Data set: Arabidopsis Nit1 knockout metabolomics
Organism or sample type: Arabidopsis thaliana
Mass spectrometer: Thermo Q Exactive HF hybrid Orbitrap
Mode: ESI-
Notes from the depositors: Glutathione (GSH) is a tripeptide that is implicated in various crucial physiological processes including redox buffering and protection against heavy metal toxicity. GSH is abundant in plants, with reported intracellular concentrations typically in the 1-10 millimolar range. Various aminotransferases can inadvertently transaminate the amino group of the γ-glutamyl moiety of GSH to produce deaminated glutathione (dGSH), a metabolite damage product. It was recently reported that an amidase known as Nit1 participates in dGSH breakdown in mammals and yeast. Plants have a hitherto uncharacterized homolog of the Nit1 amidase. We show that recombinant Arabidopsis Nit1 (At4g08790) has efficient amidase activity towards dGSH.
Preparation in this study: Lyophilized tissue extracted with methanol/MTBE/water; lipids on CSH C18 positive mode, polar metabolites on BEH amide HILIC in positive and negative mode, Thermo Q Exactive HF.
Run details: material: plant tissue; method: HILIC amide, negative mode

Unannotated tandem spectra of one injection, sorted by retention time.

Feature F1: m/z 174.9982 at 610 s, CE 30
146.960 | 100; 118.965 | 15

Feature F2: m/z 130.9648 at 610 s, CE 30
118.965 | 100; 90.970 | 5

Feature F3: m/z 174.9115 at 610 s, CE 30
146.960 | 100; 118.965 | 16

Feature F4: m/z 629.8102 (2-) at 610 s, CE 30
304.914 | 100; 174.955 | 89; 434.872 | 34; 564.830 | 19; 146.960 | 19;
694.789 | 13; 824.747 | 8

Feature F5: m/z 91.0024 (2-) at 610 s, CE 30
96.206 | 100; 95.321 | 90; 96.788 | 80; 58.776 | 77

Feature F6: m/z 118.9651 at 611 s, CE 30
90.970 | 100; 107.549 | 15; 60.208 | 14; 58.715 | 13; 63.053 | 13

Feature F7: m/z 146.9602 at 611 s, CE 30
118.965 | 100; 146.960 | 8; 90.970 | 8; 66.944 | 4

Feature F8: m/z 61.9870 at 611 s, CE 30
61.987 | 100

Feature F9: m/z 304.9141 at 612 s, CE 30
174.955 | 100; 146.960 | 41; 304.914 | 3

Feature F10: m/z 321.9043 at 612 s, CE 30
191.946 | 100; 61.987 | 65; 163.951 | 17; 321.904 | 3

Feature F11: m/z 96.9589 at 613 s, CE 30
96.959 | 100; 79.956 | 6; 78.958 | 1

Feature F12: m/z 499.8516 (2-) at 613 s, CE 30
174.955 | 100; 304.914 | 91; 434.872 | 23; 146.960 | 19; 564.826 | 8

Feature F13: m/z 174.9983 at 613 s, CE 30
146.960 | 100; 118.965 | 16

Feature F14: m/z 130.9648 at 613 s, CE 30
118.965 | 100; 90.970 | 5

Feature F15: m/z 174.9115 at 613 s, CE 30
146.960 | 100; 118.965 | 15

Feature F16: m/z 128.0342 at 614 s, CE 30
128.034 | 100; 98.801 | 3; 68.961 | 3

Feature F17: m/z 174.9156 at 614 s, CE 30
146.960 | 100; 118.965 | 16

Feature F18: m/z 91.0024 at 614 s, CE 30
88.182 | 100; 51.887 | 93; 83.875 | 89

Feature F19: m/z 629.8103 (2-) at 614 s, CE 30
304.914 | 100; 174.955 | 86; 434.872 | 33; 564.830 | 20; 146.960 | 18;
694.791 | 14; 824.749 | 9

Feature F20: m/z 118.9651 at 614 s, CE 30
90.970 | 100; 83.816 | 23; 77.509 | 22; 71.348 | 20; 98.650 | 18

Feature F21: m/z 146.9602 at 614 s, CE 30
118.965 | 100; 90.970 | 8; 63.162 | 6; 107.807 | 5; 54.680 | 5

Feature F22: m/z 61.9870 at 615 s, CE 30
61.987 | 100

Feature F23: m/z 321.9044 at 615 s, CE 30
191.946 | 100; 61.987 | 59; 163.951 | 16

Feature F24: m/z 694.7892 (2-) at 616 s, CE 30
304.914 | 100; 174.955 | 65; 434.872 | 39; 564.830 | 23; 146.960 | 9;
694.789 | 6

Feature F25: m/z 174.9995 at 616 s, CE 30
146.960 | 100; 118.965 | 16

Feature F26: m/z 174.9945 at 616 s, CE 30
146.960 | 100; 118.965 | 15

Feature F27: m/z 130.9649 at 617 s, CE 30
118.965 | 100; 90.970 | 5

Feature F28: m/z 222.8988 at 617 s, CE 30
194.904 | 100; 166.908 | 18; 222.899 | 13

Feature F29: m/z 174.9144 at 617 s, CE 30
146.960 | 100; 118.965 | 15

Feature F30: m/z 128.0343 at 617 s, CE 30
128.034 | 100; 107.917 | 3

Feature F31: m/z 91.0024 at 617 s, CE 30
83.969 | 100

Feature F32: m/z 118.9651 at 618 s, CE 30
64.840 | 100; 72.869 | 85

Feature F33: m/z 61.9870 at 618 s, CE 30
61.987 | 100

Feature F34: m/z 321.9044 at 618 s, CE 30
191.946 | 100; 61.987 | 41; 163.951 | 11; 321.905 | 3

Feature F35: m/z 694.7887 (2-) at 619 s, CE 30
304.914 | 100; 174.955 | 73; 434.872 | 40; 564.830 | 23; 146.960 | 9;
694.786 | 6; 824.743 | 3

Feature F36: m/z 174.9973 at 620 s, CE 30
146.960 | 100; 118.965 | 16

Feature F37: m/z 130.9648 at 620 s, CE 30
118.965 | 100; 90.970 | 5

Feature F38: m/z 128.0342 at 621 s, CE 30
128.034 | 100; 76.945 | 3; 59.037 | 2; 91.864 | 2

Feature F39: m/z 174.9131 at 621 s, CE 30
146.960 | 100; 118.965 | 15

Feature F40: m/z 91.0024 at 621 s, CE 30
57.671 | 100; 63.678 | 97; 61.871 | 84

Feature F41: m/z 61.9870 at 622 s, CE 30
61.987 | 100

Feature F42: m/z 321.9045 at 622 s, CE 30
191.946 | 100; 61.987 | 61; 163.951 | 16

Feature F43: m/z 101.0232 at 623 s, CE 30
73.028 | 100; 59.012 | 46; 101.023 | 33; 75.064 | 19; 74.084 | 19

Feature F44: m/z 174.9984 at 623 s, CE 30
146.960 | 100; 118.965 | 16

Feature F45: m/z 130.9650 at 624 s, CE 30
118.965 | 100; 90.970 | 6

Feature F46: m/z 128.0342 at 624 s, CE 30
128.034 | 100; 55.944 | 3; 85.897 | 2; 108.704 | 2; 55.744 | 2;
58.186 | 2

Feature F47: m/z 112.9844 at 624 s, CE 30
98.109 | 100; 108.431 | 94; 65.635 | 88; 96.987 | 83; 55.714 | 82;
86.546 | 77; 55.469 | 75

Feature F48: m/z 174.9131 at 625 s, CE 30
146.960 | 100; 118.965 | 15

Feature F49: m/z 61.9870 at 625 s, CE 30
61.987 | 100

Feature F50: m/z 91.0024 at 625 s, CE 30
88.039 | 100

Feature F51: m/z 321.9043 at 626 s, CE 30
191.946 | 100; 61.987 | 54; 163.951 | 14
